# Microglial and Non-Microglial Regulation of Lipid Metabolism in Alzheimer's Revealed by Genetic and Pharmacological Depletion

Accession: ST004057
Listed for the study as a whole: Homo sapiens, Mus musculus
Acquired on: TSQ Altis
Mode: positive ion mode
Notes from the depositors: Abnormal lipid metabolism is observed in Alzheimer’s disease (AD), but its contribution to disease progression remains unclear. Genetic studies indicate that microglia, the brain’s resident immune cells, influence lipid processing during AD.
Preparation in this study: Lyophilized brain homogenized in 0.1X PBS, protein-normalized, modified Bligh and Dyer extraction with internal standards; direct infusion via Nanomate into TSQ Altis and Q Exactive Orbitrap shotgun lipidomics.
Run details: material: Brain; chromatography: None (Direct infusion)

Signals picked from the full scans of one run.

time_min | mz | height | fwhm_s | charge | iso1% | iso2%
5.34 | 658.6 | 3.1e5 | 55 | - | - | -
5.34 | 891.5 | 2.8e5 | 10 | - | - | -
5.34 | 664.0 | 2.7e5 | 37 | - | - | -
5.34 | 630.4 | 2.5e5 | 10 | - | - | -
5.34 | 684.1 | 2.5e5 | 10 | - | - | -
5.34 | 954.0 | 2.3e5 | 11 | - | - | -
5.34 | 967.9 | 2.1e5 | 5 | - | - | -
5.34 | 994.0 | 1.7e5 | 3 | - | - | -
5.35 | 858.5 | 3.2e5 | 63 | - | - | -
5.35 | 626.4 | 2.9e5 | 10 | - | - | -
5.35 | 907.0 | 2.5e5 | 13 | - | - | -
5.35 | 648.2 | 2.5e5 | 9 | - | - | -
5.35 | 611.8 | 2.2e5 | 14 | - | - | -
5.35 | 703.1 | 1.6e5 | 12 | - | - | -
5.36 | 932.2 | 3.0e5 | 16 | 1 | 88 | -
5.36 | 660.6 | 2.9e5 | 28 | - | - | -
5.36 | 619.9 | 2.9e5 | 7 | - | - | -
5.36 | 673.5 | 2.7e5 | 268 | - | - | -
5.36 | 893.1 | 2.6e5 | 8 | - | - | -
5.36 | 659.8 | 2.6e5 | 8 | - | - | -
5.36 | 939.2 | 2.6e5 | 8 | - | - | -
5.36 | 934.3 | 2.5e5 | 15 | - | - | -
5.36 | 953.5 | 2.5e5 | 21 | - | - | -
5.36 | 989.0 | 2.1e5 | 11 | - | - | -
5.36 | 885.1 | 2.1e5 | 6 | - | - | -
5.36 | 713.1 | 1.9e5 | 5 | - | - | -
5.38 | 629.3 | 3.0e5 | 10 | - | - | -
5.38 | 926.5 | 2.8e5 | 22 | - | - | -
5.38 | 993.7 | 2.7e5 | 23 | - | - | -
5.38 | 665.5 | 2.6e5 | 20 | - | - | -
5.38 | 731.1 | 2.4e5 | 12 | - | - | -
5.38 | 919.8 | 2.1e5 | 7 | - | - | -
5.39 | 991.0 | 3.3e5 | 5 | - | - | -
5.39 | 880.3 | 3.2e5 | 27 | - | - | -
5.39 | 691.0 | 3.1e5 | 6 | - | - | -
5.39 | 898.0 | 3.1e5 | 22 | - | - | -
5.39 | 861.2 | 3.0e5 | 12 | - | - | -
5.39 | 912.8 | 3.0e5 | 13 | - | - | -
5.39 | 890.8 | 2.8e5 | 6 | - | - | -
5.39 | 642.5 | 2.8e5 | 33 | - | - | -
5.39 | 974.4 | 2.5e5 | 19 | - | - | -
5.39 | 980.6 | 2.4e5 | 30 | - | - | -
5.39 | 998.0 | 2.2e5 | 6 | - | - | -
5.40 | 846.9 | 3.3e5 | 13 | - | - | -
5.40 | 958.9 | 2.8e5 | 10 | - | - | -
5.40 | 622.5 | 2.7e5 | 37 | - | - | -
5.40 | 964.5 | 2.7e5 | 29 | - | - | -
5.40 | 729.5 | 2.7e5 | 12 | - | - | -
5.42 | 957.4 | 3.1e5 | 8 | - | - | -
5.42 | 689.9 | 3.0e5 | 19 | - | - | -
5.42 | 658.3 | 3.0e5 | 275 | - | - | -
5.42 | 716.7 | 2.6e5 | 10 | - | - | -
5.42 | 667.8 | 2.5e5 | 21 | - | - | -
5.42 | 863.0 | 2.5e5 | 5 | - | - | -
5.42 | 890.0 | 2.4e5 | 6 | - | - | -
5.42 | 864.2 | 2.4e5 | 7 | - | - | -
5.43 | 762.0 | 3.0e5 | 6 | - | - | -
5.43 | 900.4 | 3.0e5 | 41 | - | - | -
5.43 | 831.2 | 3.0e5 | 10 | - | - | -
5.43 | 882.4 | 2.8e5 | 14 | - | - | -
5.43 | 985.1 | 2.1e5 | 13 | - | - | -
5.43 | 986.9 | 2.0e5 | 28 | - | - | -
5.43 | 858.1 | 2.0e5 | 6 | - | - | -
5.44 | 953.7 | 3.1e5 | 21 | 1 | 75 | -
5.44 | 877.4 | 3.0e5 | 35 | - | - | -
5.44 | 923.7 | 2.9e5 | 72 | - | - | -
5.44 | 871.8 | 2.8e5 | 40 | - | - | -
5.44 | 727.0 | 2.7e5 | 6 | - | - | -
5.44 | 666.0 | 2.7e5 | 16 | - | - | -
5.44 | 942.1 | 2.6e5 | 28 | - | - | -
5.44 | 943.0 | 2.5e5 | 6 | - | - | -
5.44 | 983.6 | 2.3e5 | 23 | - | - | -
5.46 | 718.9 | 2.9e5 | 76 | - | - | -
5.46 | 602.8 | 2.8e5 | 13 | 1 | 61 | -
5.46 | 940.1 | 2.8e5 | 299 | - | - | -
5.46 | 607.9 | 2.3e5 | 8 | - | - | -
5.47 | 894.5 | 3.1e5 | 17 | - | - | -
5.47 | 811.8 | 3.0e5 | 6 | - | - | -
5.47 | 624.7 | 2.7e5 | 6 | - | - | -
5.47 | 961.0 | 2.4e5 | 12 | - | - | -
5.48 | 843.8 | 3.2e5 | 6 | - | - | -
5.48 | 689.3 | 2.7e5 | 15 | - | - | -
5.48 | 646.4 | 2.6e5 | 24 | - | - | -
5.48 | 869.2 | 2.4e5 | 10 | - | - | -
5.48 | 892.9 | 2.0e5 | 12 | - | - | -
5.48 | 994.9 | 1.7e5 | 14 | - | - | -
5.50 | 921.5 | 3.3e5 | 24 | - | - | -
5.50 | 874.9 | 3.3e5 | 14 | - | - | -
5.50 | 870.7 | 3.1e5 | 29 | - | - | -
5.50 | 887.8 | 2.8e5 | 17 | 1 | 87 | -
5.50 | 933.8 | 2.8e5 | 28 | - | - | -
5.50 | 630.1 | 2.7e5 | 13 | - | - | -
5.50 | 987.5 | 2.6e5 | 47 | - | - | -
5.50 | 955.3 | 2.6e5 | 21 | - | - | -
5.50 | 917.7 | 2.5e5 | 13 | - | - | -
5.50 | 953.0 | 2.3e5 | 49 | - | - | -
5.50 | 713.9 | 2.0e5 | 3 | - | - | -
5.51 | 744.8 | 3.0e5 | 12 | - | - | -
5.51 | 709.1 | 2.8e5 | 11 | - | - | -
5.51 | 963.7 | 2.5e5 | 15 | - | - | -
5.51 | 969.7 | 2.5e5 | 11 | - | - | -
5.52 | 917.2 | 2.9e5 | 14 | - | - | -
5.52 | 643.3 | 2.7e5 | 14 | - | - | -
5.52 | 686.1 | 2.6e5 | 29 | - | - | -
5.52 | 656.7 | 2.1e5 | 5 | - | - | -
5.54 | 653.0 | 3.3e5 | 5 | - | - | -
5.54 | 645.7 | 2.9e5 | 23 | - | - | -
5.54 | 929.0 | 2.8e5 | 13 | - | - | -
5.54 | 662.7 | 2.8e5 | 11 | - | - | -
5.54 | 982.4 | 2.5e5 | 72 | - | - | -
5.54 | 899.9 | 2.4e5 | 6 | - | - | -
5.54 | 714.9 | 2.3e5 | 7 | - | - | -
5.54 | 987.4 | 2.3e5 | 3 | - | - | -
5.55 | 990.5 | 2.9e5 | 35 | 1 | 81 | -
5.55 | 719.2 | 2.8e5 | 6 | - | - | -
5.55 | 984.6 | 2.8e5 | 28 | - | - | -
5.55 | 888.2 | 2.5e5 | 6 | - | - | -
5.55 | 937.0 | 2.1e5 | 4 | - | - | -
5.56 | 618.0 | 3.1e5 | 39 | - | - | -
5.56 | 951.2 | 3.1e5 | 5 | - | - | -
5.56 | 889.6 | 2.9e5 | 13 | - | - | -
5.56 | 879.4 | 2.5e5 | 9 | - | - | -
5.58 | 726.2 | 2.9e5 | 22 | - | - | -
5.58 | 943.5 | 2.9e5 | 8 | - | - | -
5.58 | 645.5 | 2.8e5 | 18 | - | - | -
5.58 | 867.9 | 2.7e5 | 20 | - | - | -
5.58 | 654.0 | 2.0e5 | 10 | - | - | -
5.59 | 717.8 | 2.9e5 | 18 | - | - | -
5.59 | 882.1 | 2.9e5 | 18 | - | - | -
5.59 | 744.1 | 2.4e5 | 8 | - | - | -
5.59 | 981.1 | 2.3e5 | 10 | - | - | -
5.60 | 748.1 | 3.0e5 | 21 | - | - | -
5.60 | 949.7 | 3.0e5 | 20 | - | - | -
5.60 | 895.1 | 2.4e5 | 5 | - | - | -
5.62 | 678.0 | 3.2e5 | 26 | - | - | -
5.62 | 940.7 | 3.0e5 | 23 | - | - | -
5.62 | 942.9 | 2.9e5 | 14 | - | - | -
5.62 | 989.6 | 2.9e5 | 36 | - | - | -
5.62 | 959.8 | 2.6e5 | 17 | - | - | -
5.62 | 889.2 | 2.5e5 | 7 | - | - | -
5.62 | 995.7 | 2.4e5 | 42 | - | - | -
5.62 | 909.1 | 2.3e5 | 10 | - | - | -
5.63 | 732.9 | 3.2e5 | 14 | - | - | -
5.63 | 941.6 | 3.1e5 | 9 | - | - | -
5.63 | 657.1 | 3.0e5 | 7 | - | - | -
5.63 | 975.0 | 3.0e5 | 19 | - | - | -
5.63 | 999.0 | 3.0e5 | 13 | - | - | -
5.63 | 987.0 | 2.5e5 | 10 | - | - | -
5.63 | 903.0 | 2.4e5 | 7 | - | - | -
5.63 | 986.0 | 2.2e5 | 9 | - | - | -
5.63 | 829.1 | 2.2e5 | 8 | - | - | -
5.63 | 998.0 | 1.8e5 | 4 | - | - | -
5.64 | 927.2 | 3.2e5 | 14 | - | - | -
5.64 | 886.7 | 3.0e5 | 25 | - | - | -
5.64 | 685.6 | 2.9e5 | 8 | - | - | -
5.64 | 608.3 | 2.8e5 | 42 | - | - | -
5.64 | 878.2 | 2.6e5 | 17 | - | - | -
5.64 | 867.1 | 2.5e5 | 10 | - | - | -
5.64 | 923.3 | 2.5e5 | 26 | - | - | -
5.66 | 861.5 | 3.2e5 | 55 | - | - | -
5.66 | 916.4 | 3.2e5 | 27 | 1 | 93 | -
5.66 | 870.3 | 3.1e5 | 16 | - | - | -
5.66 | 614.4 | 3.0e5 | 32 | - | - | -
5.66 | 890.1 | 2.9e5 | 10 | - | - | -
5.66 | 884.9 | 2.8e5 | 12 | - | - | -
5.66 | 602.4 | 2.6e5 | 15 | - | - | -
5.66 | 913.0 | 2.4e5 | 8 | - | - | -
5.66 | 910.9 | 2.3e5 | 6 | - | - | -
5.66 | 990.9 | 2.2e5 | 14 | - | - | -
5.67 | 612.1 | 3.0e5 | 16 | - | - | -
5.67 | 905.8 | 2.6e5 | 6 | - | - | -
5.68 | 703.1 | 3.0e5 | 11 | - | - | -
5.68 | 650.4 | 2.7e5 | 38 | - | - | -
5.68 | 845.9 | 2.7e5 | 6 | - | - | -
5.68 | 865.0 | 2.5e5 | 6 | - | - | -
5.68 | 941.1 | 2.5e5 | 26 | - | - | -
5.68 | 970.1 | 2.5e5 | 14 | - | - | -
5.70 | 891.5 | 3.3e5 | 26 | - | - | -
5.70 | 845.2 | 3.2e5 | 6 | - | - | -
5.70 | 862.2 | 3.0e5 | 28 | - | - | -
5.70 | 950.8 | 2.8e5 | 10 | - | - | -
5.70 | 630.2 | 2.8e5 | 45 | - | - | -
5.70 | 894.9 | 2.8e5 | 22 | - | - | -
5.70 | 881.7 | 2.6e5 | 9 | - | - | -
5.70 | 654.3 | 2.6e5 | 38 | - | - | -
5.70 | 625.6 | 2.6e5 | 13 | - | - | -
5.70 | 610.5 | 2.5e5 | 36 | - | - | -
5.70 | 653.0 | 2.4e5 | 6 | - | - | -
5.70 | 899.9 | 2.2e5 | 15 | - | - | -
5.70 | 864.2 | 2.2e5 | 7 | - | - | -
5.71 | 683.8 | 3.1e5 | 4 | - | - | -
5.71 | 733.7 | 2.8e5 | 16 | - | - | -
5.71 | 995.2 | 2.6e5 | 10 | - | - | -
5.71 | 672.4 | 2.5e5 | 7 | - | - | -
5.72 | 823.1 | 3.0e5 | 10 | - | - | -
5.72 | 993.4 | 2.7e5 | 21 | - | - | -
5.72 | 628.1 | 2.5e5 | 18 | - | - | -
5.72 | 966.2 | 2.4e5 | 15 | - | - | -
5.72 | 936.1 | 2.2e5 | 23 | - | - | -
5.74 | 874.5 | 3.2e5 | 31 | - | - | -
5.74 | 649.2 | 3.2e5 | 18 | - | - | -
5.74 | 996.7 | 3.2e5 | 21 | - | - | -
5.74 | 894.2 | 3.1e5 | 26 | - | - | -
5.74 | 689.6 | 3.0e5 | 30 | - | - | -
5.74 | 925.2 | 2.9e5 | 22 | - | - | -
5.74 | 691.7 | 2.8e5 | 20 | - | - | -
5.74 | 607.7 | 2.8e5 | 22 | - | - | -
5.74 | 924.2 | 2.5e5 | 13 | - | - | -
5.75 | 941.6 | 2.3e5 | 6 | - | - | -
5.76 | 913.5 | 3.2e5 | 26 | - | - | -
5.76 | 897.1 | 3.2e5 | 12 | - | - | -
5.76 | 668.4 | 3.1e5 | 31 | - | - | -
5.76 | 908.5 | 3.0e5 | 19 | - | - | -
5.76 | 844.9 | 3.0e5 | 13 | - | - | -
5.76 | 664.6 | 2.9e5 | 21 | - | - | -
5.76 | 957.4 | 2.8e5 | 14 | - | - | -
5.76 | 925.8 | 2.6e5 | 4 | - | - | -
5.76 | 973.0 | 2.6e5 | 9 | - | - | -
5.76 | 879.2 | 2.5e5 | 23 | - | - | -
5.76 | 968.8 | 2.5e5 | 24 | - | - | -
5.76 | 950.3 | 2.3e5 | 8 | - | - | -
5.76 | 976.9 | 2.2e5 | 20 | - | - | -
5.76 | 959.1 | 2.2e5 | 12 | - | - | -
5.78 | 603.8 | 3.3e5 | 22 | - | - | -
5.78 | 944.0 | 3.2e5 | 6 | - | - | -
5.78 | 859.1 | 3.0e5 | 22 | - | - | -
5.78 | 998.5 | 3.0e5 | 28 | - | - | -
5.78 | 920.2 | 2.9e5 | 14 | - | - | -
5.78 | 986.5 | 2.8e5 | 59 | - | - | -
5.78 | 623.9 | 2.7e5 | 28 | - | - | -
5.78 | 626.9 | 2.7e5 | 22 | - | - | -
5.78 | 935.7 | 2.6e5 | 14 | - | - | -
5.78 | 932.6 | 2.5e5 | 10 | - | - | -
5.78 | 954.0 | 2.5e5 | 26 | - | - | -
5.78 | 916.9 | 2.3e5 | 10 | - | - | -
5.78 | 994.3 | 2.1e5 | 30 | - | - | -
5.78 | 956.1 | 2.1e5 | 14 | - | - | -
5.79 | 825.1 | 3.1e5 | 22 | - | - | -
5.79 | 868.8 | 2.9e5 | 5 | - | - | -
5.79 | 974.8 | 2.8e5 | 25 | - | - | -
5.79 | 933.0 | 2.8e5 | 11 | - | - | -
5.79 | 870.8 | 2.7e5 | 10 | - | - | -
5.79 | 643.0 | 2.7e5 | 25 | - | - | -
5.79 | 684.9 | 2.5e5 | 27 | - | - | -
5.79 | 988.6 | 2.4e5 | 42 | - | - | -
5.80 | 731.2 | 3.2e5 | 18 | - | - | -
5.80 | 600.9 | 3.0e5 | 19 | - | - | -
5.80 | 685.8 | 2.9e5 | 26 | - | - | -
5.80 | 719.5 | 2.8e5 | 30 | - | - | -
5.80 | 939.2 | 2.6e5 | 10 | - | - | -
5.80 | 628.4 | 2.2e5 | 11 | - | - | -
5.82 | 663.7 | 3.2e5 | 23 | - | - | -
5.82 | 659.7 | 3.1e5 | 20 | - | - | -
5.82 | 658.8 | 2.8e5 | 14 | - | - | -
5.82 | 910.0 | 2.7e5 | 8 | - | - | -
5.82 | 990.1 | 2.6e5 | 31 | - | - | -
5.82 | 733.7 | 2.5e5 | 3 | - | - | -
5.82 | 955.6 | 2.4e5 | 41 | - | - | -
5.82 | 911.8 | 2.3e5 | 13 | - | - | -
5.82 | 890.9 | 1.9e5 | 5 | - | - | -
5.83 | 667.2 | 2.9e5 | 15 | - | - | -
5.83 | 965.2 | 2.9e5 | 4 | - | - | -
5.83 | 642.0 | 2.8e5 | 8 | - | - | -
5.85 | 717.4 | 3.0e5 | 22 | - | - | -
5.85 | 922.7 | 3.0e5 | 17 | - | - | -
5.86 | 937.8 | 3.2e5 | 13 | - | - | -
5.86 | 983.6 | 3.2e5 | 23 | - | - | -
5.86 | 895.7 | 3.0e5 | 10 | - | - | -
5.86 | 663.1 | 2.9e5 | 25 | - | - | -
5.86 | 974.0 | 2.8e5 | 14 | - | - | -
5.86 | 918.0 | 2.8e5 | 18 | - | - | -
5.86 | 957.8 | 2.6e5 | 6 | - | - | -
5.86 | 887.5 | 2.6e5 | 54 | 1 | 89 | -
5.86 | 924.7 | 2.5e5 | 12 | - | - | -
5.87 | 718.2 | 3.0e5 | 25 | - | - | -
5.87 | 863.6 | 3.0e5 | 34 | - | - | -
5.87 | 747.8 | 2.9e5 | 10 | - | - | -
5.87 | 623.4 | 2.8e5 | 12 | - | - | -
5.87 | 887.3 | 2.5e5 | 16 | - | - | -
5.87 | 714.9 | 2.5e5 | 16 | - | - | -
5.89 | 826.4 | 3.2e5 | 14 | - | - | -
5.89 | 899.2 | 3.1e5 | 10 | - | - | -
5.89 | 877.6 | 3.0e5 | 21 | - | - | -
5.89 | 687.6 | 2.9e5 | 24 | - | - | -
5.89 | 972.5 | 2.9e5 | 49 | - | - | -
5.89 | 857.2 | 2.7e5 | 9 | - | - | -
5.89 | 962.9 | 2.4e5 | 5 | - | - | -
5.89 | 664.1 | 2.4e5 | 4 | - | - | -
5.90 | 655.4 | 3.2e5 | 6 | - | - | -
5.90 | 624.2 | 2.8e5 | 28 | - | - | -
5.90 | 619.3 | 2.7e5 | 14 | - | - | -
5.90 | 988.0 | 2.5e5 | 14 | - | - | -
5.90 | 837.2 | 2.4e5 | 9 | - | - | -
5.90 | 720.1 | 2.1e5 | 5 | - | - | -
5.91 | 888.5 | 3.1e5 | 17 | - | - | -
5.91 | 622.8 | 3.0e5 | 22 | - | - | -
5.91 | 645.1 | 2.9e5 | 25 | - | - | -
5.91 | 937.4 | 2.8e5 | 46 | - | - | -
5.91 | 984.1 | 2.7e5 | 26 | - | - | -
5.91 | 882.2 | 2.5e5 | 6 | - | - | -
5.91 | 883.0 | 2.3e5 | 6 | - | - | -
5.93 | 690.9 | 3.2e5 | 5 | - | - | -
5.93 | 603.4 | 3.2e5 | 30 | - | - | -
5.93 | 632.2 | 3.1e5 | 22 | - | - | -
5.93 | 890.5 | 3.0e5 | 17 | - | - | -
5.93 | 926.8 | 2.8e5 | 16 | - | - | -
5.93 | 626.4 | 2.7e5 | 13 | - | - | -
5.93 | 856.0 | 2.5e5 | 10 | - | - | -
5.93 | 980.0 | 2.4e5 | 38 | - | - | -
5.94 | 821.3 | 3.2e5 | 8 | - | - | -
5.94 | 903.6 | 3.1e5 | 19 | - | - | -
5.94 | 970.1 | 3.0e5 | 11 | 1 | 79 | -
5.94 | 642.8 | 3.0e5 | 30 | - | - | -
5.94 | 665.4 | 3.0e5 | 14 | - | - | -
5.94 | 928.2 | 2.9e5 | 25 | - | - | -
5.94 | 912.6 | 2.9e5 | 16 | - | - | -
5.94 | 843.0 | 2.7e5 | 18 | - | - | -
5.94 | 602.0 | 2.7e5 | 28 | - | - | -
5.94 | 958.3 | 2.5e5 | 6 | - | - | -
5.94 | 655.9 | 2.5e5 | 17 | - | - | -
5.94 | 992.5 | 2.5e5 | 23 | - | - | -
5.94 | 965.5 | 2.5e5 | 79 | - | - | -
5.95 | 822.0 | 3.1e5 | 9 | - | - | -
5.95 | 616.5 | 2.9e5 | 14 | - | - | -
5.95 | 933.0 | 2.7e5 | 3 | - | - | -
5.95 | 967.9 | 2.6e5 | 22 | - | - | -
5.97 | 969.4 | 2.7e5 | 19 | - | - | -
5.97 | 610.8 | 2.6e5 | 30 | - | - | -
5.98 | 676.0 | 3.3e5 | 30 | - | - | -
5.98 | 644.2 | 3.2e5 | 18 | - | - | -
5.98 | 674.9 | 3.2e5 | 7 | - | - | -
5.98 | 688.7 | 3.0e5 | 18 | - | - | -
5.98 | 628.8 | 3.0e5 | 30 | - | - | -
5.98 | 877.7 | 2.7e5 | 11 | - | - | -
5.98 | 621.5 | 2.6e5 | 8 | - | - | -
5.98 | 974.5 | 2.6e5 | 19 | - | - | -
5.98 | 619.8 | 2.6e5 | 6 | - | - | -
5.98 | 873.1 | 2.4e5 | 13 | - | - | -
5.98 | 612.1 | 2.2e5 | 51 | - | - | -
5.98 | 994.7 | 2.2e5 | 11 | - | - | -
5.98 | 964.9 | 2.1e5 | 23 | - | - | -
5.98 | 940.2 | 2.1e5 | 6 | - | - | -
5.99 | 961.5 | 3.3e5 | 17 | - | - | -
5.99 | 827.1 | 3.0e5 | 6 | - | - | -
5.99 | 645.8 | 2.9e5 | 6 | - | - | -
5.99 | 622.3 | 2.7e5 | 16 | - | - | -
5.99 | 958.5 | 2.6e5 | 18 | - | - | -
5.99 | 624.5 | 2.3e5 | 9 | - | - | -
5.99 | 989.6 | 2.2e5 | 15 | - | - | -
5.99 | 894.1 | 1.9e5 | 6 | - | - | -
6.01 | 613.3 | 3.3e5 | 18 | - | - | -
6.01 | 996.5 | 3.1e5 | 37 | - | - | -
6.01 | 822.8 | 3.0e5 | 4 | - | - | -
6.01 | 713.8 | 2.9e5 | 16 | - | - | -
6.01 | 642.0 | 2.8e5 | 6 | - | - | -
6.01 | 886.2 | 2.7e5 | 23 | - | - | -
6.01 | 890.1 | 2.7e5 | 15 | - | - | -
6.01 | 972.0 | 2.5e5 | 19 | - | - | -
6.01 | 979.5 | 2.3e5 | 17 | - | - | -
6.01 | 992.9 | 2.1e5 | 56 | - | - | -
6.02 | 621.0 | 3.3e5 | 27 | - | - | -
6.02 | 648.8 | 3.1e5 | 29 | - | - | -
6.02 | 936.9 | 3.1e5 | 6 | - | - | -
6.02 | 922.4 | 3.1e5 | 56 | - | - | -
6.02 | 644.8 | 3.0e5 | 22 | - | - | -
6.02 | 826.0 | 2.8e5 | 18 | - | - | -
6.02 | 993.9 | 2.7e5 | 13 | - | - | -
6.02 | 602.8 | 2.6e5 | 25 | - | - | -
6.02 | 733.2 | 2.6e5 | 6 | - | - | -
6.03 | 876.9 | 3.1e5 | 13 | - | - | -
6.05 | 650.2 | 3.0e5 | 14 | - | - | -
6.05 | 983.3 | 2.8e5 | 4 | - | - | -
6.05 | 678.2 | 2.7e5 | 25 | - | - | -
6.05 | 631.9 | 2.6e5 | 4 | - | - | -
6.05 | 975.4 | 2.5e5 | 27 | - | - | -
6.06 | 901.1 | 3.0e5 | 13 | - | - | -
6.06 | 646.5 | 2.9e5 | 22 | - | - | -
6.06 | 909.2 | 2.9e5 | 10 | - | - | -
6.06 | 773.1 | 2.8e5 | 4 | - | - | -
6.06 | 989.2 | 2.7e5 | 34 | - | - | -
6.06 | 867.8 | 2.7e5 | 14 | - | - | -
6.06 | 984.8 | 2.7e5 | 27 | - | - | -
6.07 | 674.5 | 3.0e5 | 21 | - | - | -
6.07 | 620.2 | 2.8e5 | 26 | - | - | -
6.07 | 623.7 | 2.8e5 | 22 | - | - | -
6.07 | 676.5 | 2.6e5 | 24 | - | - | -
6.07 | 714.9 | 2.3e5 | 11 | - | - | -
6.07 | 697.9 | 2.1e5 | 8 | - | - | -
6.07 | 645.3 | 2.1e5 | 11 | - | - | -
6.09 | 836.4 | 3.3e5 | 8 | - | - | -
6.09 | 831.3 | 3.2e5 | 17 | - | - | -
6.09 | 729.1 | 3.1e5 | 14 | - | - | -
6.09 | 635.1 | 2.6e5 | 26 | - | - | -
6.10 | 862.2 | 2.9e5 | 17 | - | - | -
6.10 | 975.8 | 2.8e5 | 38 | - | - | -
6.10 | 858.7 | 2.7e5 | 8 | - | - | -
6.10 | 917.4 | 2.6e5 | 44 | - | - | -
6.10 | 877.3 | 2.6e5 | 22 | - | - | -
6.10 | 933.2 | 2.5e5 | 15 | - | - | -
6.10 | 865.9 | 2.3e5 | 15 | - | - | -
